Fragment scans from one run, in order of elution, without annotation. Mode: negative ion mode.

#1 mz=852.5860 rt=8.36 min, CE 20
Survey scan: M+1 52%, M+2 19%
{"mz": [96.958, 230.862, 241.065, 279.161, 360.019, 378.892, 465.390, 480.400, 484.971, 513.345, 533.543, 579.626, 704.098, 714.064, 747.665, 752.139, 756.185, 774.895, 792.757, 805.961, 832.888, 852.586], "int": [11, 9, 7, 8, 11, 13, 11, 8, 19, 9, 11, 11, 8, 10, 14, 7, 9, 7, 10, 14, 9, 999]}

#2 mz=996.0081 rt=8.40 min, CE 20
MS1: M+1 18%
{"mz": [75.008, 151.015, 167.011, 257.936, 354.096, 357.931, 360.350, 381.936, 420.112, 465.968, 469.941, 481.961, 565.959, 581.958, 593.979, 603.959, 644.518, 669.884, 693.971, 789.981, 805.981, 827.991], "int": [124, 283, 154, 91, 160, 396, 120, 87, 110, 101, 320, 104, 94, 999, 176, 439, 140, 87, 798, 102, 768, 84]}

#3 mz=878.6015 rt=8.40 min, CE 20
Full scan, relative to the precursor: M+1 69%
{"mz": [81.952, 141.016, 159.110, 257.072, 268.147, 374.811, 396.905, 397.293, 399.325, 411.344, 497.905, 603.622, 634.917, 651.456, 678.237, 709.790, 785.640, 786.576, 796.294, 797.529, 804.563, 878.601], "int": [14, 17, 28, 23, 25, 16, 36, 16, 17, 16, 17, 17, 13, 18, 31, 38, 45, 18, 29, 26, 16, 999]}

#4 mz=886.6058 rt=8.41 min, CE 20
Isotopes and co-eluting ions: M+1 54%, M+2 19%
{"mz": [141.017, 158.980, 185.156, 192.011, 240.030, 379.367, 393.084, 399.092, 399.180, 540.135, 626.890, 646.500, 769.439, 780.832, 788.586, 804.562, 813.548, 820.888, 886.607], "int": [358, 33, 18, 30, 16, 30, 26, 21, 18, 17, 18, 29, 41, 20, 44, 19, 31, 17, 999]}

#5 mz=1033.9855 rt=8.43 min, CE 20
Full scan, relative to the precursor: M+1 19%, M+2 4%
{"mz": [68.996, 112.985, 1033.987], "int": [88, 999, 54]}

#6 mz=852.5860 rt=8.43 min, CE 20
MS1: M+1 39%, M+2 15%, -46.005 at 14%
{"mz": [126.972, 131.850, 187.190, 203.183, 234.151, 280.189, 297.132, 316.071, 322.005, 336.348, 370.127, 406.388, 465.178, 483.006, 542.298, 591.288, 726.273, 729.065, 765.886, 809.220, 812.836, 852.586], "int": [29, 27, 20, 16, 38, 35, 42, 19, 19, 17, 27, 17, 46, 23, 26, 38, 19, 29, 35, 42, 16, 999]}

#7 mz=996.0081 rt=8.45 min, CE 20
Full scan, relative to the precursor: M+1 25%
{"mz": [75.008, 151.015, 166.972, 196.065, 357.932, 361.241, 369.943, 379.932, 424.131, 465.974, 469.942, 481.958, 503.965, 581.956, 593.970, 603.959, 693.965, 789.983, 805.982, 827.982, 880.698, 929.817], "int": [108, 103, 106, 120, 999, 132, 115, 242, 102, 125, 536, 144, 160, 719, 159, 517, 443, 220, 441, 320, 194, 147]}

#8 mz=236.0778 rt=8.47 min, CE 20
{"mz": [41.059, 48.975, 71.015, 79.929, 79.939, 82.065, 100.048, 102.067, 132.046, 165.033, 173.858, 198.897, 224.151], "int": [479, 999, 263, 585, 927, 205, 79, 75, 389, 487, 184, 201, 278]}

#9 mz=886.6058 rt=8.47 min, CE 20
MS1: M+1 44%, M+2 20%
{"mz": [141.015, 185.216, 241.216, 314.929, 342.777, 353.873, 369.215, 385.374, 428.929, 468.913, 538.865, 546.248, 661.581, 661.758, 804.462, 824.674, 862.514, 886.607], "int": [55, 8, 12, 6, 9, 10, 7, 10, 8, 10, 6, 5, 8, 7, 8, 5, 9, 999]}

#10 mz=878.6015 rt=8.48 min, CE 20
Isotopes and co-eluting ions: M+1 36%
{"mz": [73.924, 96.129, 153.941, 195.948, 220.952, 288.905, 308.921, 391.289, 397.688, 398.076, 436.287, 446.068, 475.801, 588.580, 645.387, 676.277, 701.804, 714.517, 720.303, 833.901, 856.856, 878.601], "int": [17, 45, 20, 28, 22, 19, 31, 18, 28, 33, 20, 30, 18, 27, 30, 18, 21, 41, 38, 23, 20, 999]}

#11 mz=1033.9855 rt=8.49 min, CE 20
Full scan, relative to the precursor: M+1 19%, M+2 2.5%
{"mz": [68.995, 112.985], "int": [82, 999]}

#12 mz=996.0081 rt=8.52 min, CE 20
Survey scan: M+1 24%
{"mz": [79.017, 122.967, 245.915, 278.769, 298.155, 341.934, 352.260, 357.932, 385.202, 469.940, 481.960, 581.958, 603.962, 693.973, 694.367, 711.384, 727.995, 760.606, 792.427, 805.981, 811.604, 985.164], "int": [154, 139, 229, 108, 169, 177, 122, 891, 111, 589, 188, 999, 350, 339, 137, 130, 127, 125, 116, 619, 177, 112]}

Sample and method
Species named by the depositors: Mesocricetus auratus
Mass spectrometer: Agilent 6545 QTOF
Study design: Untargeted lipidomics of Syrian hamster brain across hibernation stages: torpor, arousal and euthermic control. The study uses iterative MS/MS to annotate brain lipids and re-identify a methylated lysophosphatidic acid that increases in torpor.
Run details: material: Brain; chromatography: Reversed phase; Agilent InfinityLab Poroshell 120 EC-C18 (100 x 3mm,2.7um)
Title: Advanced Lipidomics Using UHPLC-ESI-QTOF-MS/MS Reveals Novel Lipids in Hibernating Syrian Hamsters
